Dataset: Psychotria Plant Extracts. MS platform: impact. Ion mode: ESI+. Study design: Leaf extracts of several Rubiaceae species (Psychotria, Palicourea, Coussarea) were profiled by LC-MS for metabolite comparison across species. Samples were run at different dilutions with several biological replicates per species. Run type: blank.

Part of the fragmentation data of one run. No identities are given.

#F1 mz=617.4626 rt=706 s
200.9518 : 45; 226.9485 : 55; 247.9283 : 7; 263.0844 : 91; 263.1069 : 15; 282.8336 : 48; 355.4404 : 34; 359.1913 : 64; 391.3116 : 39; 413.2613 : 49; 437.8065 : 46; 549.2400 : 61; 551.7804 : 52; 553.3477 : 72; 581.3152 : 37; 584.8765 : 15; 596.6411 : 66; 601.2636 : 63; 604.1758 : 76; 614.7347 : 27; 615.4110 : 55; 617.4626 : 100

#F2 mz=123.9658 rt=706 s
106.0666 : 100; 107.0709 : 39; 108.0828 : 58; 120.0940 : 35; 122.0981 : 37

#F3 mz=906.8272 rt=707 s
155.9969 : 41; 158.9632 : 75; 159.9694 : 43; 226.9505 : 71; 252.7921 : 32; 291.8821 : 27; 294.9421 : 54; 296.9465 : 48; 307.9147 : 21; 311.9406 : 31; 336.9301 : 35; 362.9213 : 100; 363.9236 : 38; 374.8965 : 54; 400.3835 : 41; 401.3399 : 23; 427.8524 : 24; 430.8134 : 24; 430.8871 : 32; 430.8985 : 27; 430.9274 : 44; 434.9460 : 31; 524.8196 : 21; 525.2756 : 43; 535.5432 : 22; 540.8762 : 24; 578.3199 : 28; 585.1461 : 26; 606.1147 : 37; 664.8257 : 28; 775.4748 : 29; 798.1234 : 20; 803.7844 : 28; 838.8499 : 24; 840.5513 : 37; 902.5289 : 36

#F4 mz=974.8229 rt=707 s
158.9616 : 13; 175.1952 : 10; 196.0141 : 9; 226.9531 : 100; 253.8787 : 9; 294.9497 : 36; 296.9088 : 8; 297.7084 : 9; 298.8565 : 16; 315.8724 : 11; 318.3924 : 13; 362.9117 : 19; 363.9257 : 11; 367.0610 : 12; 413.8806 : 8; 430.9148 : 26; 436.7494 : 10; 457.3427 : 13; 463.2054 : 19; 489.2808 : 9; 497.0154 : 8; 498.9001 : 23; 524.8150 : 12; 566.8566 : 8; 567.8996 : 7; 587.5538 : 11; 620.1848 : 12; 629.0089 : 9; 634.8627 : 10; 709.3258 : 11; 728.8002 : 8; 765.4699 : 9; 850.7435 : 8; 926.7632 : 15; 929.5585 : 10; 933.9631 : 10

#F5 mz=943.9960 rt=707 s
119.0451 : 41; 158.9617 : 34; 159.9620 : 39; 191.0691 : 35; 226.9514 : 100; 228.9590 : 44; 264.9278 : 31; 294.8993 : 48; 326.9154 : 52; 333.9449 : 42; 336.9303 : 31; 378.8997 : 52; 380.8354 : 36; 403.0964 : 32; 417.4232 : 46; 430.9204 : 48; 433.3331 : 34; 467.1945 : 34; 468.8987 : 35; 537.9135 : 38; 538.8325 : 49; 587.5454 : 84; 588.5569 : 40; 591.4849 : 33; 618.7486 : 48; 643.5027 : 35; 683.7776 : 31; 702.8371 : 42; 703.8664 : 38; 769.0538 : 33; 770.8156 : 37; 796.8143 : 48; 847.7975 : 34; 851.8647 : 41; 913.5059 : 35; 944.0067 : 36

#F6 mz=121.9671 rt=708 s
106.0789 : 40; 107.0712 : 100; 110.0617 : 10

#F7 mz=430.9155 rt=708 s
133.0708 : 42; 154.9968 : 8; 158.9681 : 100; 184.8887 : 31; 196.9851 : 30; 226.9576 : 31; 227.0266 : 34; 227.9542 : 32; 311.2890 : 41; 405.1650 : 29; 429.3360 : 22

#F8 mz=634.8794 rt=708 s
125.9324 : 29; 143.0645 : 27; 158.9576 : 100; 164.9236 : 12; 188.0739 : 9; 221.1899 : 21; 226.9511 : 49; 228.9559 : 22; 235.1713 : 33; 294.9232 : 26; 296.8712 : 23; 301.1560 : 7; 306.8053 : 15; 310.3013 : 8; 345.6776 : 3; 362.9242 : 23; 365.1039 : 24; 456.5219 : 3; 525.1573 : 29; 563.3416 : 7; 565.1240 : 11; 601.4934 : 25; 626.7202 : 25; 632.8937 : 29

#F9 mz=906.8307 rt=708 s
129.9757 : 20; 158.9679 : 37; 197.8772 : 12; 223.9245 : 12; 226.9474 : 100; 243.1583 : 16; 265.9557 : 12; 293.6940 : 14; 301.1629 : 27; 349.8493 : 12; 362.9359 : 38; 420.8990 : 14; 430.8880 : 16; 430.9169 : 33; 431.9091 : 14; 432.9203 : 18; 458.9277 : 14; 462.9016 : 16; 463.2007 : 17; 473.1924 : 17; 498.8917 : 23; 500.9325 : 18; 510.8210 : 21; 550.8227 : 21; 566.9184 : 13; 583.8135 : 24; 589.8161 : 27; 604.7047 : 14; 634.7527 : 13; 634.9031 : 26; 641.1017 : 16; 688.8195 : 17; 702.8688 : 12; 838.8425 : 20; 844.0927 : 16; 888.2316 : 19

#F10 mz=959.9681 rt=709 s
107.9712 : 40; 122.9221 : 33; 129.9917 : 50; 158.9652 : 100; 200.8646 : 31; 218.9578 : 31; 226.9545 : 66; 242.0053 : 35; 242.9350 : 36; 280.8792 : 30; 353.0247 : 34; 362.9399 : 36; 385.2216 : 49; 387.2320 : 32; 397.8273 : 35; 414.7803 : 42; 415.1614 : 45; 416.8664 : 34; 430.9086 : 40; 482.8528 : 31; 518.9139 : 31; 521.1652 : 33; 523.2710 : 39; 555.7197 : 33; 556.8886 : 31; 599.2357 : 45; 604.8713 : 34; 612.2704 : 37; 634.1213 : 42; 662.9340 : 38; 796.6573 : 34; 807.8699 : 45; 880.7737 : 32; 922.7513 : 36; 925.5466 : 31; 935.5644 : 48

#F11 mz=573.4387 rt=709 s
200.9548 : 11; 229.0102 : 5; 242.9157 : 10; 298.9703 : 14; 301.2010 : 17; 371.1566 : 15; 388.0628 : 4; 460.0969 : 27; 553.6760 : 24; 555.6447 : 20; 561.8689 : 2; 563.0726 : 7; 571.3155 : 14; 573.4360 : 100

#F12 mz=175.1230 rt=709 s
122.8824 : 38; 145.0257 : 39; 145.0709 : 49; 159.0858 : 100; 160.1013 : 44; 161.0715 : 41; 161.1221 : 35; 171.0994 : 42; 175.1251 : 50

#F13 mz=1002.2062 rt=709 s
158.9642 : 46; 226.9508 : 100; 228.9711 : 39; 294.9404 : 21; 307.8835 : 63; 320.8621 : 29; 332.9128 : 47; 336.9231 : 26; 345.2005 : 36; 346.8813 : 30; 362.9222 : 41; 381.2901 : 38; 385.2411 : 61; 402.1222 : 35; 411.8710 : 33; 414.2900 : 39; 437.1617 : 37; 449.7518 : 18; 456.8406 : 58; 495.1141 : 24; 522.8067 : 24; 564.1168 : 32; 566.9188 : 54; 641.4764 : 32; 643.2656 : 29; 644.4727 : 34; 648.5464 : 28; 676.8734 : 33; 695.1390 : 62; 695.8162 : 26; 697.2975 : 28; 702.4733 : 27; 711.7617 : 28; 716.6711 : 34; 771.7721 : 47; 990.7486 : 33

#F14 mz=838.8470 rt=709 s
158.9593 : 35; 159.0659 : 32; 161.1347 : 28; 177.0284 : 30; 225.8826 : 20; 226.9504 : 100; 227.9513 : 21; 230.9843 : 25; 265.9614 : 25; 267.7440 : 27; 294.9314 : 25; 312.2573 : 29; 362.9232 : 63; 368.8863 : 33; 375.9496 : 24; 404.7606 : 35; 427.8528 : 25; 430.9191 : 31; 431.7686 : 32; 431.8968 : 28; 437.1700 : 30; 443.8075 : 27; 447.9050 : 22; 498.8857 : 24; 500.3760 : 23; 508.9111 : 34; 511.9238 : 22; 517.2830 : 33; 518.1752 : 21; 520.1887 : 27; 522.1061 : 23; 540.7841 : 28; 674.2249 : 32; 702.8427 : 27; 748.3757 : 30; 837.1625 : 22

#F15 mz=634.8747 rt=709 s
122.1092 : 16; 158.9417 : 23; 158.9634 : 42; 165.0157 : 8; 184.8886 : 24; 226.9498 : 100; 229.0283 : 20; 252.0398 : 15; 256.0718 : 15; 283.0448 : 11; 321.1617 : 11; 352.3294 : 18; 362.9395 : 14; 420.3481 : 19; 490.3824 : 18; 493.2028 : 8; 593.9805 : 23; 633.3597 : 19

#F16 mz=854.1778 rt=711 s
132.9859 : 46; 158.9653 : 51; 184.8968 : 40; 198.7798 : 42; 226.9516 : 100; 227.2337 : 20; 285.9487 : 27; 306.9030 : 36; 307.9499 : 33; 308.1700 : 43; 310.9364 : 44; 321.1260 : 48; 324.8962 : 38; 362.9282 : 41; 416.9193 : 40; 447.8966 : 30; 456.8453 : 40; 458.8725 : 46; 473.8423 : 19; 479.7091 : 50; 488.2912 : 28; 524.8201 : 41; 540.8674 : 33; 543.9453 : 42; 546.7712 : 39; 558.8019 : 33; 589.9275 : 41; 592.7867 : 52; 650.0680 : 36; 669.1492 : 31; 721.4103 : 22; 725.5378 : 38; 728.8439 : 33; 808.5207 : 33; 808.9848 : 22; 852.6088 : 34

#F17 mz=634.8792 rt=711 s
148.1583 : 42; 158.9644 : 100; 176.9940 : 30; 184.8914 : 36; 185.8886 : 22; 204.1073 : 25; 226.9499 : 33; 227.9573 : 25; 271.9354 : 4; 294.9438 : 19; 323.9176 : 22; 349.0273 : 34; 366.0706 : 21; 394.1519 : 4; 522.1744 : 19; 599.9083 : 37; 631.4342 : 25

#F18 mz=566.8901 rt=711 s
158.9630 : 60; 200.9548 : 46; 226.9485 : 100; 265.9753 : 12; 267.1516 : 47; 310.3015 : 32; 310.3365 : 40; 339.1150 : 50; 421.2585 : 33; 452.1948 : 43; 479.4912 : 5; 504.1496 : 28; 519.2676 : 28; 541.2609 : 5; 564.3864 : 47; 565.0958 : 38; 565.3892 : 39

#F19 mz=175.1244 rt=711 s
101.0121 : 37; 118.8954 : 13; 131.0763 : 36; 145.0748 : 85; 146.0942 : 45; 159.0922 : 100; 159.9193 : 18; 160.0979 : 41; 162.1038 : 28; 173.1073 : 38

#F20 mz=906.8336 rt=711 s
149.0487 : 32; 158.9646 : 52; 173.1466 : 23; 226.9493 : 100; 236.9143 : 20; 265.9688 : 20; 294.9485 : 36; 301.1493 : 30; 340.0135 : 24; 346.7813 : 20; 359.0861 : 28; 362.8940 : 20; 362.9286 : 20; 421.1197 : 35; 429.7404 : 15; 430.8799 : 24; 430.9254 : 16; 432.8860 : 21; 433.9426 : 24; 435.2454 : 24; 450.1487 : 22; 456.8411 : 18; 472.8031 : 20; 494.7113 : 19; 498.8723 : 21; 502.1406 : 28; 547.3904 : 22; 565.1337 : 24; 565.2047 : 20; 568.8397 : 22; 583.8619 : 22; 637.1471 : 24; 745.8189 : 16; 864.8509 : 20; 891.8184 : 28; 904.5592 : 16

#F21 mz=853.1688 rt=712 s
121.0974 : 29; 158.9607 : 32; 184.8914 : 30; 201.9492 : 26; 216.9217 : 28; 225.9275 : 26; 226.9500 : 100; 242.9187 : 66; 243.9847 : 53; 294.9473 : 26; 306.8856 : 35; 311.2980 : 26; 320.8871 : 23; 336.8391 : 35; 362.9207 : 35; 381.2980 : 41; 388.8788 : 47; 424.1353 : 33; 446.9368 : 35; 447.8840 : 26; 453.3298 : 39; 479.2473 : 30; 512.2212 : 42; 523.2893 : 26; 563.9799 : 29; 582.8381 : 31; 592.8268 : 27; 604.7931 : 32; 661.7509 : 37; 674.1113 : 24; 677.0030 : 38; 692.6436 : 31; 722.7421 : 26; 808.0033 : 74; 809.9872 : 30; 827.1956 : 30

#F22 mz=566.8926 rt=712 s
158.9619 : 31; 226.9474 : 100; 230.0928 : 27; 236.9879 : 36; 243.9412 : 23; 282.2719 : 21; 310.3120 : 25; 369.2037 : 27; 389.8465 : 27; 503.2920 : 23; 505.2719 : 17; 542.6140 : 31; 565.1304 : 26; 565.3648 : 29

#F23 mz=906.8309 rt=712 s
158.9631 : 31; 165.9528 : 35; 215.0643 : 28; 221.9188 : 22; 222.8062 : 42; 226.9532 : 100; 242.9134 : 26; 252.8684 : 26; 259.9209 : 41; 267.1321 : 25; 270.1987 : 26; 294.9341 : 36; 295.9462 : 35; 302.9826 : 34; 335.0079 : 37; 341.7591 : 28; 362.9207 : 33; 363.9311 : 34; 427.8694 : 27; 429.9716 : 22; 430.9085 : 40; 432.8529 : 24; 463.9215 : 26; 498.9053 : 27; 654.0118 : 31; 654.2969 : 35; 660.8245 : 29; 703.8615 : 23; 704.6326 : 25; 758.7292 : 26; 771.4902 : 33; 813.4348 : 38; 830.5132 : 35; 834.6711 : 27; 837.6005 : 21; 903.5420 : 27

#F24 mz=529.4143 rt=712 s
133.9425 : 89; 158.9643 : 100; 186.8804 : 100; 226.9473 : 89; 315.1303 : 94; 328.9086 : 97; 346.7888 : 92; 387.1420 : 81; 492.3767 : 89; 494.7822 : 61; 527.4224 : 89

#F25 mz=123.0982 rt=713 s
106.0647 : 44; 107.0736 : 100; 108.0746 : 44

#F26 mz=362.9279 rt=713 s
149.0236 : 100; 163.2066 : 5; 188.8663 : 29; 226.9486 : 34; 335.0113 : 48; 350.1769 : 13

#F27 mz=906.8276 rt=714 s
158.0220 : 35; 158.9516 : 34; 158.9767 : 35; 175.0399 : 41; 200.9463 : 26; 226.8347 : 32; 226.9518 : 100; 226.9936 : 26; 230.9297 : 42; 292.8385 : 34; 294.9348 : 43; 311.9302 : 42; 345.1892 : 30; 362.9305 : 62; 363.9126 : 32; 364.9365 : 33; 392.7738 : 35; 420.8009 : 37; 424.1841 : 44; 430.9121 : 38; 437.1739 : 32; 441.9015 : 35; 471.1683 : 44; 492.9771 : 32; 498.8987 : 38; 634.8578 : 30; 662.7389 : 45; 682.7526 : 37; 752.8357 : 33; 842.9480 : 33; 870.6018 : 42; 876.0247 : 27; 877.5806 : 40; 884.8477 : 35; 903.9901 : 33; 904.2234 : 30

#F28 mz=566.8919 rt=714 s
158.9617 : 95; 210.8960 : 28; 226.9589 : 100; 228.1465 : 24; 228.2187 : 10; 233.8576 : 38; 281.2895 : 25; 282.2817 : 63; 296.9124 : 16; 311.2907 : 25; 315.9609 : 26; 327.3257 : 25; 328.3383 : 23; 358.8370 : 32; 404.7364 : 20; 507.2778 : 22; 515.5731 : 4; 533.3164 : 50; 550.2342 : 24; 564.6319 : 20

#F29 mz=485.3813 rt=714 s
125.0939 : 21; 184.8856 : 38; 194.9815 : 47; 235.1343 : 26; 258.9202 : 18; 305.2937 : 5; 314.8153 : 38; 445.2502 : 28; 470.1056 : 35; 483.2480 : 25; 485.3767 : 100

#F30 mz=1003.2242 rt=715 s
158.9656 : 34; 175.9546 : 29; 226.9449 : 100; 252.8722 : 35; 294.9262 : 28; 301.2247 : 20; 306.8920 : 34; 313.1754 : 23; 320.8480 : 26; 362.9313 : 19; 363.1778 : 27; 371.9002 : 21; 385.2130 : 26; 386.8711 : 30; 388.8152 : 31; 388.8545 : 29; 394.7836 : 29; 405.8458 : 23; 408.2229 : 21; 421.8953 : 30; 456.8232 : 25; 495.3569 : 27; 556.8125 : 20; 565.0711 : 24; 654.8456 : 21; 661.7803 : 29; 669.0810 : 24; 702.8308 : 27; 770.8365 : 23; 829.7374 : 35; 845.3120 : 19; 916.9849 : 29; 925.0001 : 20; 931.0572 : 29; 957.8100 : 19; 1001.2302 : 30

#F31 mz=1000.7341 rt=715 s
150.9816 : 28; 226.9535 : 100; 227.0083 : 25; 265.9521 : 39; 269.0053 : 33; 288.9243 : 33; 295.9148 : 30; 317.9164 : 26; 320.8582 : 43; 350.8659 : 34; 385.2385 : 30; 388.8671 : 32; 389.8599 : 44; 420.8780 : 26; 438.2018 : 21; 442.8680 : 33; 454.8558 : 21; 455.2421 : 26; 524.8282 : 31; 559.5125 : 25; 590.1440 : 37; 592.8159 : 54; 617.1447 : 32; 619.1389 : 36; 635.9097 : 25; 641.4701 : 66; 642.4924 : 45; 707.7518 : 24; 717.5439 : 29; 733.7566 : 24; 742.5002 : 38; 809.8610 : 28; 894.6183 : 27; 933.7616 : 29; 980.6553 : 24; 997.6248 : 33

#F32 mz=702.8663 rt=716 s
116.0756 : 21; 158.9679 : 40; 187.0569 : 18; 187.1223 : 3; 198.9619 : 23; 226.9496 : 100; 228.9616 : 9; 239.9503 : 22; 294.9296 : 19; 311.2482 : 22; 320.8794 : 17; 347.1514 : 24; 362.9218 : 12; 363.9102 : 20; 386.3389 : 15; 426.8275 : 17; 430.8956 : 14; 433.2786 : 11; 434.7464 : 18; 434.8626 : 22; 441.8717 : 24; 467.8772 : 3; 474.3701 : 13; 481.2046 : 7; 520.1832 : 24; 524.1628 : 15; 551.4948 : 16; 632.5774 : 14; 643.8098 : 15; 658.4360 : 13; 664.5121 : 3; 678.3903 : 10; 698.9518 : 12; 699.4843 : 16; 700.9062 : 15

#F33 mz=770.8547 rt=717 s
150.0343 : 34; 151.8266 : 34; 158.9677 : 76; 191.0030 : 21; 226.9506 : 100; 227.9541 : 12; 228.9625 : 33; 260.9323 : 35; 300.7968 : 17; 301.2112 : 20; 311.9195 : 24; 352.8000 : 44; 362.9247 : 60; 363.9371 : 14; 388.8470 : 24; 414.9502 : 33; 422.8896 : 25; 430.9120 : 31; 498.8807 : 20; 516.2148 : 35; 516.4590 : 11; 525.3897 : 11; 533.2381 : 17; 552.1592 : 13; 573.1575 : 16; 711.4531 : 28; 749.5079 : 23; 749.8785 : 32; 768.4850 : 15

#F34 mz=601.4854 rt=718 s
128.9566 : 39; 164.9850 : 71; 165.9885 : 37; 178.9990 : 57; 180.9848 : 84; 181.9934 : 39; 182.9720 : 42; 194.9905 : 100; 197.0086 : 77; 198.9986 : 48; 210.9911 : 46; 212.8399 : 58; 212.9938 : 32; 214.9940 : 33; 226.9368 : 57; 226.9725 : 38; 230.0053 : 38; 230.9326 : 32; 235.9623 : 37; 244.8588 : 48; 253.0295 : 29; 265.0670 : 58; 267.0965 : 55; 279.8958 : 52; 281.0724 : 37; 292.1065 : 31; 329.2477 : 39; 353.9261 : 44; 365.0657 : 33; 433.2625 : 42; 463.1668 : 33; 535.2623 : 40; 597.4241 : 40; 598.8990 : 35; 599.3552 : 46; 599.4523 : 64

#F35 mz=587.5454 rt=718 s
128.9521 : 20; 178.0399 : 3; 200.9406 : 13; 223.0615 : 25; 227.1315 : 18; 249.9072 : 31; 284.2983 : 19; 296.8368 : 21; 315.2254 : 28; 399.8262 : 16; 458.2796 : 8; 463.2440 : 8; 465.0577 : 14; 465.3196 : 7; 485.7169 : 22; 531.1306 : 14; 531.3738 : 17; 534.1347 : 25; 536.9166 : 15; 584.8187 : 25; 584.8813 : 28; 587.5392 : 100

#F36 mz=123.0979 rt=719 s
106.0092 : 27; 106.0672 : 100; 106.8510 : 14; 107.0732 : 69; 121.1257 : 14

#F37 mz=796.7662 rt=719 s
122.9749 : 20; 143.1073 : 25; 184.8939 : 40; 226.9527 : 100; 227.1914 : 29; 252.8744 : 24; 253.8623 : 24; 310.6694 : 29; 315.0911 : 29; 318.8720 : 20; 320.9011 : 19; 342.2523 : 32; 362.7989 : 40; 362.9194 : 32; 376.8876 : 33; 388.8352 : 33; 400.9014 : 34; 415.2584 : 23; 441.2840 : 29; 447.3403 : 27; 463.3253 : 19; 483.0492 : 36; 503.4164 : 25; 512.3873 : 33; 514.8267 : 21; 563.8091 : 21; 579.1147 : 27; 582.8326 : 22; 595.8295 : 28; 641.4692 : 32; 696.0360 : 29; 730.4668 : 23; 739.8024 : 29; 755.4370 : 42; 785.3494 : 26; 793.5336 : 33

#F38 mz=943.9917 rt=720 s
126.8721 : 19; 128.9430 : 19; 158.9684 : 22; 200.9574 : 24; 226.9495 : 100; 242.9223 : 17; 254.8849 : 15; 280.8922 : 17; 301.2041 : 17; 323.1511 : 15; 362.9117 : 20; 362.9271 : 15; 387.2433 : 17; 425.2585 : 22; 430.9211 : 25; 444.8667 : 18; 453.3758 : 25; 465.2078 : 26; 465.8563 : 15; 504.1668 : 15; 517.2869 : 16; 521.2827 : 22; 533.0633 : 22; 541.3760 : 15; 563.7617 : 16; 566.8885 : 18; 588.5402 : 24; 588.5885 : 17; 595.4408 : 15; 650.8590 : 17; 675.7598 : 19; 692.8470 : 16; 733.3096 : 17; 789.8512 : 21; 838.8123 : 17; 863.1474 : 16

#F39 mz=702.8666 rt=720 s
97.1098 : 24; 158.9667 : 66; 191.0277 : 13; 226.9495 : 100; 228.8714 : 4; 230.1137 : 16; 252.8680 : 17; 275.8944 : 22; 294.8717 : 12; 294.9421 : 24; 301.2145 : 15; 339.7122 : 8; 348.8372 : 3; 362.0978 : 21; 362.8519 : 25; 393.1839 : 6; 420.8741 : 15; 424.8810 : 23; 431.9294 : 17; 432.8689 : 11; 484.1937 : 3; 522.8516 : 21; 639.3083 : 21; 643.2346 : 13; 665.9036 : 14; 666.3248 : 3; 700.7855 : 28; 700.8276 : 13

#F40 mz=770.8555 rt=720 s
123.9435 : 27; 129.9098 : 31; 138.9076 : 11; 158.9608 : 76; 177.2189 : 20; 200.9490 : 22; 224.8933 : 22; 224.9172 : 13; 226.9515 : 100; 246.0312 : 3; 253.0200 : 27; 317.9876 : 19; 332.8180 : 24; 335.2151 : 32; 352.8859 : 20; 362.9314 : 35; 383.2821 : 21; 405.2007 : 17; 413.2625 : 24; 430.8587 : 32; 430.9124 : 20; 447.8960 : 27; 449.1606 : 21; 453.1597 : 25; 477.2183 : 17; 500.3620 : 22; 517.3775 : 29; 518.3377 : 28; 549.4825 : 16; 642.1094 : 13; 648.0187 : 8; 657.7012 : 22; 658.7786 : 7; 715.6956 : 16; 767.4810 : 21; 767.5811 : 20
